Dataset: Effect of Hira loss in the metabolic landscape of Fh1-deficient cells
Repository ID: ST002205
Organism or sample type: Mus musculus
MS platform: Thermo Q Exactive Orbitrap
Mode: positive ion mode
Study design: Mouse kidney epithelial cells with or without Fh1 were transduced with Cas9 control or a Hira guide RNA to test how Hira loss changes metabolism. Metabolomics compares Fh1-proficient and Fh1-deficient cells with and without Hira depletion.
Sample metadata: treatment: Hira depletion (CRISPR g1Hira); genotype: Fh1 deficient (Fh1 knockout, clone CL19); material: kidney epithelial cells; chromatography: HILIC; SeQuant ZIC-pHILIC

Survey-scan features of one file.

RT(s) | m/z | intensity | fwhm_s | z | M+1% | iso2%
810 | 484.975 | 5.7e5 | 27 | - | - | -
810 | 444.031 | 3.7e5 | 15 | - | - | -
811 | 714.473 | 1.4e6 | 9 | 3 | 98 | -
811 | 618.448 | 5.2e5 | 16 | - | - | -
811 | 830.861 | 5.2e5 | 21 | - | - | -
811 | 659.824 | 4.2e5 | 21 | - | - | -
811 | 705.794 | 3.7e5 | 13 | - | - | -
811 | 659.900 | 3.4e5 | 12 | - | - | -
811 | 660.056 | 3.1e5 | 7 | - | - | -
811 | 370.233 | 3.0e5 | 36 | - | - | -
812 | 857.468 | 3.1e5 | 11 | 2 | 86 | -
812 | 779.972 | 2.9e5 | 6 | - | - | -
812 | 831.611 | 2.3e5 | 8 | - | - | -
813 | 617.947 | 1.8e6 | 36 | - | - | -
813 | 706.224 | 1.4e6 | 34 | - | - | -
813 | 714.641 | 1.3e6 | 35 | - | - | -
813 | 502.001 | 9.3e5 | 23 | - | - | -
813 | 243.158 | 8.7e5 | 14 | 2 | 26 | -
813 | 659.668 | 4.5e5 | 13 | - | - | -
813 | 716.473 | 2.3e5 | 7 | - | - | -
814 | 714.557 | 1.2e6 | 15 | 3 | 99 | -
814 | 714.305 | 2.0e5 | 11 | - | - | -
816 | 779.608 | 7.5e5 | 41 | - | - | -
816 | 779.790 | 6.0e5 | 28 | - | - | -
816 | 212.112 | 5.6e5 | 192 | - | - | -
817 | 146.081 | 4.0e5 | 307 | - | - | -
818 | 618.072 | 1.7e6 | 34 | - | - | -
818 | 715.058 | 4.4e5 | 26 | - | - | -
818 | 767.256 | 4.4e5 | 12 | - | - | -
818 | 176.961 | 2.0e5 | 21 | - | - | -
818 | 306.075 | 2.0e5 | 35 | - | - | -
819 | 830.945 | 9.2e5 | 8 | - | - | -
819 | 98.983 | 4.1e5 | 8 | - | - | -
820 | 831.027 | 9.4e5 | 9 | - | - | -
820 | 706.510 | 7.2e5 | 14 | - | - | -
820 | 830.777 | 5.8e5 | 19 | - | - | -
820 | 779.881 | 5.0e5 | 16 | - | - | -
820 | 212.078 | 4.5e5 | 37 | - | - | -
820 | 205.143 | 3.8e5 | 158 | - | - | -
820 | 185.092 | 3.7e5 | 119 | - | - | -
821 | 831.195 | 6.3e5 | 9 | - | - | -
821 | 857.267 | 3.8e5 | 7 | - | - | -
821 | 618.573 | 3.4e5 | 32 | - | - | -
821 | 388.253 | 2.6e5 | 102 | - | - | -
823 | 659.516 | 2.4e5 | 7 | - | - | -
823 | 291.640 | 2.1e5 | 29 | - | - | -
824 | 617.821 | 1.7e6 | 32 | 2 | 58 | -
824 | 618.198 | 1.4e6 | 40 | - | - | -
824 | 831.362 | 4.9e5 | 23 | - | - | -
824 | 779.242 | 2.4e5 | 14 | - | - | -
824 | 767.180 | 2.2e5 | 13 | - | - | -
825 | 831.277 | 9.5e5 | 14 | - | - | -
825 | 715.058 | 4.0e5 | 7 | - | - | -
825 | 168.069 | 3.7e5 | 153 | - | - | -
826 | 779.516 | 6.8e5 | 9 | - | - | -
826 | 391.284 | 4.4e5 | 219 | - | - | -
826 | 823.593 | 4.0e5 | 29 | - | - | -
826 | 766.948 | 2.4e5 | 21 | - | - | -
827 | 706.081 | 1.2e6 | 41 | - | - | -
827 | 620.071 | 2.1e5 | 16 | - | - | -
827 | 780.064 | 1.9e5 | 8 | - | - | -
830 | 823.928 | 3.4e5 | 32 | - | - | -
831 | 617.696 | 8.4e5 | 13 | - | - | -
831 | 779.426 | 5.0e5 | 12 | - | - | -
831 | 714.390 | 2.8e5 | 12 | - | - | -
831 | 708.797 | 2.2e5 | 11 | - | - | -
832 | 88.076 | 1.8e6 | 15 | - | - | -
832 | 144.102 | 9.9e5 | 9 | - | - | -
832 | 767.411 | 3.1e5 | 19 | - | - | -
832 | 97.040 | 2.5e5 | 6 | - | - | -
832 | 659.824 | 2.2e5 | 5 | - | - | -
832 | 660.054 | 2.0e5 | 9 | - | - | -
833 | 464.081 | 6.2e5 | 8 | - | - | -
833 | 372.216 | 4.2e5 | 16 | - | - | -
834 | 635.189 | 1.2e6 | 8 | 1 | 18 | -
834 | 446.083 | 5.0e5 | 9 | - | - | -
834 | 243.137 | 2.2e5 | 16 | - | - | -
834 | 212.063 | 2.0e5 | 15 | - | - | -
835 | 830.861 | 5.7e5 | 18 | - | - | -
835 | 188.175 | 2.0e5 | 41 | - | - | -
837 | 779.606 | 4.2e5 | 11 | - | - | -
837 | 224.185 | 2.4e5 | 22 | - | - | -
838 | 715.059 | 3.8e5 | 6 | - | - | -
838 | 483.991 | 3.2e5 | 36 | - | - | -
838 | 212.117 | 3.2e5 | 7 | - | - | -
838 | 486.280 | 2.5e5 | 35 | - | - | -
838 | 202.180 | 2.4e5 | 46 | - | - | -
838 | 145.097 | 2.0e5 | 16 | - | - | -
839 | 706.654 | 5.5e5 | 15 | - | - | -
839 | 659.746 | 2.5e5 | 8 | - | - | -
840 | 830.776 | 3.8e5 | 19 | 3 | 184 | -
840 | 659.593 | 2.3e5 | 8 | - | - | -
840 | 832.276 | 2.0e5 | 12 | - | - | -
841 | 831.193 | 6.8e5 | 7 | - | - | -
842 | 98.983 | 4.3e5 | 8 | - | - | -
842 | 830.692 | 3.6e5 | 14 | - | - | -
842 | 250.038 | 2.4e5 | 6 | - | - | -
844 | 618.573 | 3.5e5 | 18 | - | - | -
845 | 234.133 | 2.1e5 | 20 | - | - | -
846 | 114.091 | 1.6e6 | 99 | - | - | -
846 | 120.065 | 1.2e6 | 164 | - | - | -
846 | 88.112 | 9.5e5 | 177 | - | - | -
846 | 92.071 | 6.4e5 | 25 | - | - | -
846 | 123.594 | 6.2e5 | 5 | - | - | -
846 | 779.518 | 4.8e5 | 7 | - | - | -
846 | 100.076 | 4.2e5 | 138 | - | - | -
846 | 432.256 | 3.6e5 | 12 | - | - | -
846 | 99.055 | 3.2e5 | 18 | - | - | -
846 | 767.102 | 3.0e5 | 19 | - | - | -
846 | 86.096 | 2.9e5 | 26 | - | - | -
846 | 102.055 | 2.6e5 | 44 | - | - | -
846 | 212.059 | 2.2e5 | 32 | - | - | -
847 | 405.009 | 3.3e5 | 9 | - | - | -
847 | 603.022 | 3.1e5 | 7 | - | - | -
847 | 422.035 | 2.9e5 | 9 | - | - | -
847 | 244.190 | 2.0e5 | 20 | - | - | -
848 | 213.094 | 1.3e6 | 13 | - | - | -
848 | 598.067 | 1.1e6 | 9 | 1 | 23 | -
848 | 767.333 | 4.1e5 | 8 | - | - | -
848 | 336.180 | 2.8e5 | 48 | - | - | -
848 | 659.670 | 2.0e5 | 11 | - | - | -
849 | 830.860 | 6.6e5 | 6 | - | - | -
849 | 217.134 | 4.9e5 | 12 | - | - | -
849 | 823.761 | 4.4e5 | 39 | - | - | -
849 | 610.183 | 2.3e5 | 19 | 1 | 61 | -
849 | 290.072 | 2.0e5 | 41 | - | - | -
851 | 705.938 | 9.9e5 | 15 | - | - | -
851 | 98.983 | 6.6e5 | 107 | - | - | -
851 | 767.025 | 3.2e5 | 18 | - | - | -
851 | 120.102 | 2.4e5 | 26 | - | - | -
851 | 824.093 | 2.2e5 | 14 | - | - | -
851 | 212.068 | 2.1e5 | 35 | - | - | -
852 | 246.133 | 2.4e5 | 55 | - | - | -
854 | 110.060 | 2.1e5 | 16 | - | - | -
854 | 151.087 | 2.0e5 | 39 | - | - | -
855 | 831.027 | 7.2e5 | 37 | - | - | -
855 | 414.259 | 3.9e5 | 106 | - | - | -
855 | 170.081 | 2.2e5 | 40 | - | - | -
855 | 331.201 | 2.2e5 | 7 | - | - | -
858 | 830.944 | 7.6e5 | 18 | 3 | 100 | -
858 | 275.258 | 2.4e5 | 148 | - | - | -
859 | 705.794 | 4.8e5 | 7 | - | - | -
859 | 831.444 | 3.1e5 | 19 | - | - | -
860 | 706.367 | 1.0e6 | 7 | - | - | -
862 | 180.159 | 2.7e5 | 29 | - | - | -
862 | 97.040 | 2.7e5 | 13 | - | - | -
863 | 831.363 | 3.1e5 | 12 | - | - | -
865 | 714.474 | 5.2e5 | 9 | 3 | 73 | -
867 | 157.170 | 8.7e5 | 263 | - | - | -
867 | 830.861 | 5.9e5 | 6 | - | - | -
869 | 831.527 | 3.4e5 | 16 | - | - | -
870 | 455.080 | 4.6e5 | 8 | - | - | -
870 | 232.118 | 2.9e5 | 43 | - | - | -
870 | 823.427 | 2.7e5 | 11 | - | - | -
870 | 277.199 | 2.4e5 | 36 | - | - | -
872 | 714.641 | 3.9e5 | 12 | - | - | -
872 | 779.516 | 2.7e5 | 12 | - | - | -
873 | 237.169 | 2.1e5 | 14 | - | - | -
873 | 249.123 | 2.0e5 | 14 | - | - | -
875 | 619.821 | 2.1e5 | 19 | - | - | -
876 | 831.276 | 7.4e5 | 15 | - | - | -
876 | 519.178 | 5.3e5 | 30 | - | - | -
876 | 523.997 | 2.3e5 | 9 | - | - | -
876 | 300.194 | 2.0e5 | 9 | - | - | -
877 | 708.507 | 2.2e5 | 8 | - | - | -
879 | 88.076 | 2.0e6 | 7 | - | - | -
879 | 537.165 | 2.4e5 | 7 | - | - | -
880 | 84.081 | 5.9e5 | 16 | - | - | -
880 | 823.926 | 3.1e5 | 6 | - | - | -
880 | 212.176 | 2.2e5 | 13 | - | - | -
880 | 230.635 | 2.1e5 | 9 | - | - | -
881 | 270.148 | 1.3e6 | 239 | - | - | -
881 | 709.789 | 2.1e5 | 22 | - | - | -
882 | 315.158 | 1.9e6 | 116 | 1 | 15 | -
882 | 213.094 | 1.4e6 | 28 | - | - | -
882 | 382.200 | 6.8e5 | 114 | 1 | 21 | -
882 | 169.094 | 3.6e5 | 11 | - | - | -
882 | 559.157 | 2.4e5 | 23 | - | - | -
883 | 212.081 | 9.0e5 | 124 | - | - | -
883 | 129.102 | 5.4e5 | 14 | - | - | -
883 | 212.078 | 4.5e5 | 69 | - | - | -
883 | 212.115 | 3.4e5 | 74 | - | - | -
883 | 714.892 | 2.9e5 | 5 | - | - | -
883 | 285.147 | 2.3e5 | 19 | - | - | -
883 | 212.072 | 2.2e5 | 23 | - | - | -
885 | 767.412 | 2.0e5 | 8 | - | - | -
886 | 88.076 | 1.6e6 | 5 | - | - | -
886 | 377.941 | 3.7e5 | 13 | - | - | -
886 | 767.256 | 2.3e5 | 14 | - | - | -
887 | 360.914 | 2.6e5 | 13 | - | - | -
887 | 156.102 | 2.0e5 | 25 | - | - | -
888 | 212.127 | 2.8e5 | 7 | - | - | -
889 | 212.074 | 2.9e5 | 21 | - | - | -
889 | 187.097 | 2.2e5 | 6 | - | - | -
890 | 88.076 | 1.9e6 | 5 | 1 | 4 | -
890 | 830.861 | 3.3e5 | 12 | 2 | 113 | -
892 | 706.510 | 3.4e5 | 11 | - | - | -
892 | 271.165 | 2.0e5 | 14 | - | - | -
892 | 258.153 | 2.0e5 | 7 | - | - | -
893 | 830.947 | 2.0e5 | 4 | - | - | -
